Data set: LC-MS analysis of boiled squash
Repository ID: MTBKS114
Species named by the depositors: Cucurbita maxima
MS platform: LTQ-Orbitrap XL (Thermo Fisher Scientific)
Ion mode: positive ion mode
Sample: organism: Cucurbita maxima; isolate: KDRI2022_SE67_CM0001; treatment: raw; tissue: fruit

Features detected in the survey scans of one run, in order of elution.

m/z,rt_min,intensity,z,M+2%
235.169,34.95,9.5e4,1,-
235.191,34.95,9.1e4,-,-
247.093,35.00,2.1e5,1,7
349.201,35.06,2.3e5,1,-
146.980,35.17,4.4e5,-,-
195.088,35.19,4.5e5,-,-
551.351,35.33,1.3e5,-,-
1147.758,35.47,5.4e5,-,-
610.211,35.47,7.2e4,-,-
223.064,35.55,2.2e5,1,9
228.196,35.55,2.0e5,1,-
235.188,35.60,1.3e5,-,-
813.994,35.60,8.9e4,-,-
146.980,35.74,4.5e5,-,-
818.982,35.74,3.1e5,-,-
235.175,35.77,2.0e5,-,-
235.169,35.79,8.6e4,1,-
858.470,35.90,9.3e4,1,-
146.980,35.98,4.2e5,-,-
235.174,36.04,2.2e5,-,-
235.186,36.07,2.0e5,-,-
617.420,36.09,2.3e5,1,9
102.091,36.12,2.9e5,-,-
146.980,36.15,4.7e5,-,-
820.979,36.20,1.0e5,-,-
694.401,36.31,1.1e5,1,-
235.169,36.31,7.7e4,1,-
235.192,36.36,8.7e4,1,-
858.470,36.61,1.1e5,1,-
404.207,36.63,6.0e5,1,-
425.136,36.63,4.3e5,1,6
811.309,36.63,2.7e5,1,13
762.211,36.63,1.6e5,1,79
621.353,36.63,1.4e5,1,-
445.233,36.63,1.2e5,1,-
795.335,36.66,1.3e5,1,-
534.936,36.66,7.6e4,-,-
173.154,36.69,1.7e5,1,-
266.232,36.77,5.9e5,1,-
617.420,36.80,2.6e5,1,9
